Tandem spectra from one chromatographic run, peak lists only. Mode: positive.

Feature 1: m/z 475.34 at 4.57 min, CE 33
-----
214.80 11
312.33 9
341.31 9
347.29 18
384.40 12
405.24 8
431.39 51
436.97 8
438.27 10
439.61 7
456.18 18
457.35 100
458.38 12
460.06 8
-----

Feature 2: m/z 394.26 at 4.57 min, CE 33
-----
191.16 12
209.10 94
377.04 100
-----

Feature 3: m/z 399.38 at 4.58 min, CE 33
-----
198.20 100
272.28 40
293.34 37
336.38 12
339.15 23
352.45 12
353.27 21
355.04 20
363.19 16
366.29 12
367.24 13
380.57 30
381.36 58
382.30 12
-----

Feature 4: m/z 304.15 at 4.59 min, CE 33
-----
199.10 18
267.26 2
285.30 11
286.89 100
-----

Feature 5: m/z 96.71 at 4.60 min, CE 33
-----
95.87 100
96.90 56
-----

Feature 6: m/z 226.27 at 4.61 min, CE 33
-----
209.03 100
-----

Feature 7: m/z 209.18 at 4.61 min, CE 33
-----
133.10 34
134.07 100
135.00 31
136.11 4
-----

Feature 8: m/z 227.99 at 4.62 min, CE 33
-----
210.12 100
-----

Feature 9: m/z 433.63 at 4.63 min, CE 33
-----
232.24 9
293.10 12
322.93 8
361.37 6
379.34 26
386.06 7
388.17 6
389.33 9
397.35 96
398.39 12
401.41 15
414.35 28
415.37 100
416.45 29
-----

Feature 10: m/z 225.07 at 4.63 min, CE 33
-----
104.86 7
147.02 3
165.04 9
178.15 7
179.05 7
189.32 3
192.06 4
193.05 4
196.06 4
197.07 4
206.15 8
207.05 36
208.16 100
209.22 5
-----

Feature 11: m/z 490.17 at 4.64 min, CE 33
-----
473.27 100
-----

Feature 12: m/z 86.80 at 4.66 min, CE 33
-----
68.94 1
86.88 100
-----

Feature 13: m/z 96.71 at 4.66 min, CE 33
-----
95.91 100
97.04 48
-----

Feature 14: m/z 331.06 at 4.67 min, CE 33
-----
122.08 5
257.18 16
267.33 12
271.35 5
284.38 6
285.40 25
294.46 7
295.28 20
298.27 13
299.31 10
303.32 12
312.34 39
313.28 100
314.25 55
-----

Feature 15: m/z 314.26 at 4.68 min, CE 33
-----
133.00 6
133.98 39
135.02 49
191.07 5
192.10 100
193.09 38
194.09 3
282.25 3
-----

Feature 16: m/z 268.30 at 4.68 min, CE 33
-----
172.10 12
225.11 14
226.16 20
226.96 13
240.22 27
241.28 23
248.20 18
249.21 56
250.33 75
251.28 87
252.21 100
253.25 52
264.14 29
265.24 35
-----

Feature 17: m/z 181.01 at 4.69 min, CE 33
-----
132.13 7
133.05 73
134.03 100
135.09 19
149.03 5
161.01 3
161.99 6
162.97 47
164.05 3
-----

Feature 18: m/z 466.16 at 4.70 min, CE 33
-----
137.15 10
222.78 5
241.16 11
258.76 65
269.21 5
277.02 9
281.32 4
288.31 5
293.62 5
295.08 100
433.48 4
447.25 10
448.13 17
449.26 6
-----

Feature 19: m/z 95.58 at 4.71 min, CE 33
-----
94.97 33
95.89 100
-----

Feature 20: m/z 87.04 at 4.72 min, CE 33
-----
68.98 1
86.89 100
-----

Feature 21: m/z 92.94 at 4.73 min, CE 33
-----
56.86 3
60.03 3
60.93 41
92.88 100
-----

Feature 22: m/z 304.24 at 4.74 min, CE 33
-----
113.02 2
199.10 16
285.24 5
286.87 100
-----

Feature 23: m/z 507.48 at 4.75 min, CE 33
-----
200.98 2
203.16 15
309.41 9
327.29 100
328.26 19
329.30 31
330.39 5
460.40 10
461.55 9
489.38 18
490.43 6
-----

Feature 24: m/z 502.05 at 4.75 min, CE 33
-----
269.31 33
287.20 100
301.32 10
305.21 16
383.10 7
413.08 7
449.15 10
457.41 9
465.41 13
467.36 10
482.40 11
483.49 24
484.38 16
485.27 9
-----

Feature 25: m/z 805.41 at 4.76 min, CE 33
-----
325.14 2
490.43 3
611.42 74
643.41 97
773.47 100
-----

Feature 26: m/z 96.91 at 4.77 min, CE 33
-----
54.94 1
96.90 100
-----

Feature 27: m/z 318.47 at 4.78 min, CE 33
-----
256.36 100
257.36 14
300.44 11
301.51 3
-----

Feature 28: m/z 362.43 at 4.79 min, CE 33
-----
256.28 40
257.29 7
300.38 100
301.30 21
344.42 12
345.32 2
-----

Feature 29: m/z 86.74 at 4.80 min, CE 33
-----
68.97 1
86.99 100
-----

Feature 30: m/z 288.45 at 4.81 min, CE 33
-----
87.83 26
101.96 5
105.93 100
106.87 6
135.01 3
161.09 42
220.79 5
225.05 6
227.12 3
228.08 4
243.15 17
269.16 22
270.33 41
271.17 17
-----

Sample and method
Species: Nicotiana tabacum
Strain: White Burley
Method: LC-MS positive ion mode, Thermo LTQ
Material: leaf
Project: M-CMV infected Nicotiana tabacum
